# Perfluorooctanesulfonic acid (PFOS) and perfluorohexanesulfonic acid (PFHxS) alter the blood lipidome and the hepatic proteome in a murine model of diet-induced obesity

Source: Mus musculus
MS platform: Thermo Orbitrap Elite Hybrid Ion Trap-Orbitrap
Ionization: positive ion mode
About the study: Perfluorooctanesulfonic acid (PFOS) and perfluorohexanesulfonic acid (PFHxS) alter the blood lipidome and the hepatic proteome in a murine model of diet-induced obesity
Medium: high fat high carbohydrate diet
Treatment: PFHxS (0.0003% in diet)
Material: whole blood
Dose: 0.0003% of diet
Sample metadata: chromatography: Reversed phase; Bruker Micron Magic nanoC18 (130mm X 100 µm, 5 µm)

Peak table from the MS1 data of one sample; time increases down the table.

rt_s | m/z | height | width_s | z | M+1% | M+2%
1387 | 671.346 | 7.0e2 | 10 | - | - | -
1389 | 479.246 | 3.4e3 | 23 | 2 | 52 | -
1389 | 675.380 | 2.0e3 | 15 | 1 | 35 | -
1389 | 391.284 | 1.2e3 | 49 | - | - | -
1390 | 692.406 | 4.2e3 | 11 | 1 | 34 | -
1390 | 697.361 | 2.9e3 | 15 | - | - | -
1390 | 474.291 | 8.3e2 | 37 | 2 | 55 | -
1392 | 696.438 | 9.7e3 | 11 | 1 | 33 | 8
1392 | 701.393 | 4.0e3 | 13 | 1 | 33 | -
1392 | 457.264 | 3.5e3 | 17 | 2 | 33 | -
1392 | 569.314 | 1.7e3 | 10 | - | - | -
1392 | 476.769 | 1.5e3 | 20 | 2 | 45 | -
1392 | 459.280 | 8.5e2 | 9 | - | - | -
1392 | 548.328 | 7.9e2 | 16 | - | - | -
1392 | 530.216 | 7.3e2 | 25 | - | - | -
1394 | 679.411 | 4.0e3 | 11 | 1 | 39 | -
1394 | 465.778 | 2.0e3 | 22 | 2 | 51 | -
1396 | 525.288 | 1.4e3 | 14 | - | - | -
1396 | 913.522 | 6.5e2 | 21 | - | - | -
1398 | 468.757 | 1.1e3 | 19 | 2 | 44 | -
1398 | 781.824 | 8.9e2 | 129 | - | - | -
1398 | 815.214 | 7.6e2 | 23 | 1 | 82 | -
1399 | 356.073 | 1.7e3 | 104 | - | - | -
1401 | 476.238 | 9.3e2 | 24 | - | - | -
1402 | 495.197 | 1.5e3 | 26 | - | - | -
1402 | 473.215 | 1.3e3 | 34 | - | - | -
1402 | 455.171 | 1.0e3 | 12 | - | - | -
1402 | 566.428 | 6.7e2 | 10 | - | - | -
1405 | 552.229 | 1.2e3 | 31 | - | - | -
1408 | 430.888 | 8.4e3 | 10 | 1 | 7 | 89
1408 | 428.891 | 5.0e3 | 10 | - | - | -
1408 | 434.882 | 3.6e3 | 7 | - | - | -
1408 | 452.870 | 2.5e3 | 7 | - | - | -
1408 | 454.867 | 1.9e3 | 7 | - | - | -
1408 | 450.873 | 1.6e3 | 7 | - | - | -
1409 | 490.770 | 1.8e3 | 24 | - | - | -
1409 | 521.257 | 1.2e3 | 15 | - | - | -
1409 | 469.106 | 9.4e2 | 32 | - | - | -
1409 | 974.574 | 7.8e2 | 15 | - | - | -
1411 | 781.443 | 9.3e2 | 25 | - | - | -
1411 | 459.172 | 7.9e2 | 45 | - | - | -
1413 | 763.432 | 5.5e3 | 12 | 1 | 30 | -
1413 | 631.353 | 3.6e3 | 13 | 1 | 33 | -
1413 | 390.733 | 2.3e3 | 13 | 2 | 46 | -
1413 | 648.380 | 1.8e3 | 15 | 1 | 34 | -
1413 | 604.354 | 1.5e3 | 13 | - | - | -
1415 | 501.260 | 8.8e3 | 15 | 2 | 53 | -
1415 | 479.277 | 7.7e3 | 16 | 2 | 37 | -
1415 | 785.414 | 7.6e3 | 13 | 1 | 43 | 9
1415 | 404.202 | 6.6e3 | 13 | 2 | 31 | -
1415 | 487.791 | 4.9e3 | 16 | 2 | 44 | -
1415 | 609.309 | 4.9e3 | 13 | 1 | 29 | -
1415 | 498.782 | 4.2e3 | 15 | 2 | 53 | -
1415 | 490.269 | 4.0e3 | 18 | 1 | 17 | -
1415 | 653.335 | 3.8e3 | 15 | 1 | 31 | -
1415 | 393.211 | 3.7e3 | 13 | 2 | 38 | -
1415 | 587.327 | 3.6e3 | 13 | 1 | 34 | -
1415 | 565.283 | 3.3e3 | 13 | 1 | 21 | -
1415 | 401.724 | 3.1e3 | 15 | - | - | -
1415 | 496.304 | 2.9e3 | 10 | 2 | 34 | -
1415 | 382.220 | 2.6e3 | 15 | 2 | 42 | -
1415 | 401.193 | 2.1e3 | 12 | 2 | 31 | -
1415 | 543.301 | 1.9e3 | 16 | 1 | 31 | -
1415 | 399.246 | 1.3e3 | 19 | 2 | 39 | -
1415 | 803.425 | 8.6e2 | 22 | - | - | -
1415 | 584.356 | 7.8e2 | 16 | - | - | -
1415 | 549.752 | 7.1e2 | 25 | - | - | -
1418 | 383.204 | 3.4e3 | 35 | 1 | 33 | -
1418 | 633.142 | 3.1e3 | 11 | 1 | 39 | -
1418 | 498.251 | 1.8e3 | 15 | 2 | 46 | -
1418 | 611.161 | 1.4e3 | 14 | 1 | 32 | -
1418 | 580.124 | 8.0e2 | 45 | - | - | -
1418 | 382.189 | 7.3e2 | 21 | - | - | -
1420 | 740.464 | 4.8e3 | 10 | 1 | 40 | -
1420 | 736.432 | 2.0e3 | 14 | 1 | 29 | -
1420 | 745.419 | 1.7e3 | 13 | 1 | 43 | -
1420 | 652.146 | 1.0e3 | 22 | - | - | -
1420 | 547.332 | 9.2e2 | 11 | - | - | -
1420 | 362.222 | 7.9e2 | 7 | - | - | -
1421 | 723.437 | 2.1e3 | 10 | 1 | 40 | -
1421 | 613.341 | 1.0e3 | 18 | - | - | -
1421 | 591.359 | 8.9e2 | 17 | - | - | -
1423 | 409.114 | 7.2e2 | 20 | - | - | -
1424 | 601.356 | 1.3e3 | 9 | - | - | -
1424 | 472.114 | 8.9e2 | 9 | - | - | -
1426 | 574.242 | 1.8e3 | 23 | 2 | 48 | -
1426 | 469.081 | 1.2e3 | 39 | - | - | -
1426 | 558.296 | 1.0e3 | 7 | - | - | -
1426 | 560.773 | 9.7e2 | 33 | - | - | -
1426 | 571.764 | 8.2e2 | 15 | - | - | -
1426 | 592.354 | 6.8e2 | 9 | - | - | -
1427 | 730.827 | 7.4e2 | 121 | - | - | -
1430 | 523.272 | 9.8e3 | 20 | 2 | 50 | -
1430 | 509.804 | 5.7e3 | 19 | 2 | 57 | -
1430 | 512.282 | 5.4e3 | 16 | 2 | 47 | -
1430 | 520.795 | 5.3e3 | 20 | 2 | 38 | -
1430 | 518.317 | 2.3e3 | 22 | 2 | 64 | -
1430 | 477.184 | 9.0e2 | 22 | - | - | -
1431 | 501.291 | 8.3e3 | 19 | 2 | 58 | -
1431 | 825.469 | 1.3e3 | 50 | - | - | -
1433 | 520.264 | 2.7e3 | 19 | 2 | 50 | -
1433 | 847.450 | 1.1e3 | 15 | - | - | -
1435 | 423.206 | 1.5e3 | 10 | - | - | -
1435 | 604.354 | 8.0e2 | 44 | - | - | -
1435 | 698.365 | 7.6e2 | 16 | - | - | -
1436 | 824.485 | 4.2e3 | 13 | 1 | 35 | 14
1436 | 426.215 | 4.1e3 | 14 | 2 | 42 | -
1436 | 653.335 | 2.5e3 | 23 | - | - | -
1436 | 404.233 | 2.4e3 | 13 | 2 | 42 | -
1436 | 412.746 | 2.3e3 | 14 | 2 | 50 | -
1436 | 631.353 | 2.3e3 | 15 | - | - | -
1436 | 675.379 | 2.3e3 | 14 | 1 | 34 | -
1436 | 829.440 | 2.1e3 | 13 | 1 | 35 | -
1436 | 423.737 | 2.1e3 | 12 | 2 | 52 | -
1436 | 415.224 | 1.9e3 | 14 | 2 | 44 | -
1436 | 807.458 | 1.6e3 | 14 | 1 | 48 | -
1436 | 521.798 | 1.1e3 | 20 | - | - | -
1438 | 645.849 | 1.3e3 | 89 | - | - | -
1438 | 421.259 | 1.0e3 | 11 | - | - | -
1440 | 684.203 | 1.0e4 | 106 | - | - | -
1440 | 668.177 | 2.8e3 | 247 | - | - | -
1440 | 758.221 | 2.7e3 | 57 | - | - | -
1440 | 760.220 | 1.4e3 | 46 | - | - | -
1440 | 742.196 | 1.1e3 | 73 | - | - | -
1440 | 690.159 | 7.4e2 | 57 | - | - | -
1443 | 784.490 | 2.4e3 | 13 | 1 | 42 | -
1443 | 789.446 | 9.7e2 | 10 | - | - | -
1443 | 406.217 | 9.5e2 | 7 | - | - | -
1443 | 591.359 | 9.4e2 | 11 | - | - | -
1443 | 569.314 | 8.5e2 | 16 | - | - | -
1444 | 593.777 | 1.1e3 | 22 | - | - | -
1444 | 432.090 | 9.2e2 | 22 | - | - | -
1444 | 403.740 | 9.1e2 | 6 | - | - | -
1444 | 404.202 | 8.9e2 | 21 | - | - | -
1444 | 767.464 | 8.2e2 | 10 | - | - | -
1444 | 657.367 | 7.9e2 | 13 | - | - | -
1444 | 395.226 | 7.9e2 | 11 | - | - | -
1444 | 832.241 | 7.1e2 | 28 | - | - | -
1444 | 547.332 | 6.5e2 | 39 | - | - | -
1446 | 596.255 | 1.5e3 | 34 | - | - | -
1446 | 449.121 | 8.3e2 | 39 | - | - | -
1447 | 591.300 | 8.7e2 | 41 | - | - | -
1447 | 350.987 | 6.6e2 | 66 | - | - | -
1450 | 545.286 | 1.2e4 | 21 | 2 | 43 | -
1450 | 531.817 | 9.5e3 | 17 | 2 | 63 | -
1450 | 542.808 | 8.4e3 | 17 | 2 | 46 | -
1450 | 534.295 | 7.4e3 | 19 | 2 | 54 | -
1450 | 540.330 | 4.3e3 | 21 | 2 | 49 | -
1450 | 759.222 | 1.7e3 | 128 | - | - | -
1450 | 869.495 | 1.3e3 | 56 | - | - | -
1450 | 891.477 | 1.1e3 | 52 | - | - | -
1450 | 563.282 | 9.6e2 | 35 | 2 | 73 | -
1450 | 571.796 | 7.8e2 | 28 | 2 | 91 | -
1450 | 471.096 | 7.0e2 | 16 | - | - | -
1450 | 442.301 | 6.7e2 | 37 | - | - | -
1453 | 594.157 | 5.2e3 | 1401 | - | - | -
1453 | 542.277 | 4.0e3 | 16 | 2 | 42 | -
1453 | 652.873 | 8.7e2 | 18 | - | - | -
1457 | 360.033 | 1.4e3 | 31 | - | - | -
1457 | 741.388 | 1.4e3 | 18 | 1 | 37 | -
1457 | 391.209 | 1.1e3 | 21 | - | - | -
1457 | 499.197 | 9.0e2 | 22 | - | - | -
1459 | 426.246 | 2.9e3 | 13 | 2 | 50 | -
1459 | 719.406 | 1.7e3 | 13 | - | - | -
1459 | 582.787 | 1.1e3 | 44 | - | - | -
1459 | 541.333 | 8.9e2 | 17 | - | - | -
1460 | 448.228 | 4.1e3 | 15 | 2 | 55 | -
1460 | 434.759 | 3.6e3 | 17 | 2 | 32 | -
1460 | 437.237 | 2.8e3 | 15 | 2 | 41 | -
1460 | 868.511 | 1.8e3 | 10 | - | - | -
1460 | 443.273 | 1.7e3 | 9 | - | - | -
1460 | 648.380 | 1.2e3 | 13 | - | - | -
1460 | 580.309 | 1.1e3 | 33 | - | - | -
1460 | 851.485 | 9.9e2 | 30 | - | - | -
1460 | 593.247 | 7.6e2 | 24 | - | - | -
1460 | 544.118 | 7.6e2 | 18 | - | - | -
1460 | 483.256 | 7.2e2 | 49 | - | - | -
1460 | 597.152 | 6.9e2 | 37 | - | - | -
1460 | 873.467 | 6.9e2 | 17 | - | - | -
1460 | 632.357 | 6.8e2 | 52 | - | - | -
1462 | 445.750 | 2.3e3 | 17 | 2 | 37 | -
1462 | 441.298 | 1.7e3 | 76 | - | - | -
1462 | 394.301 | 1.4e3 | 14 | - | - | -
1462 | 450.873 | 9.6e2 | 25 | - | - | -
1462 | 393.225 | 8.3e2 | 27 | - | - | -
1464 | 613.313 | 1.4e3 | 22 | 2 | 65 | -
1464 | 637.803 | 1.2e3 | 36 | - | - | -
1464 | 615.790 | 1.1e3 | 46 | - | - | -
1464 | 596.757 | 1.0e3 | 26 | - | - | -
1464 | 485.113 | 9.5e2 | 64 | - | - | -
1464 | 381.188 | 9.0e2 | 36 | - | - | -
1464 | 428.230 | 8.8e2 | 16 | - | - | -
1464 | 657.367 | 8.0e2 | 26 | - | - | -
1464 | 419.316 | 7.6e2 | 23 | - | - | -
1464 | 557.095 | 7.4e2 | 33 | - | - | -
1464 | 607.277 | 7.3e2 | 24 | - | - | -
1464 | 483.307 | 7.1e2 | 21 | - | - | -
1464 | 569.315 | 7.0e2 | 29 | - | - | -
1468 | 913.521 | 1.4e3 | 34 | - | - | -
1468 | 593.809 | 1.2e3 | 27 | 2 | 66 | -
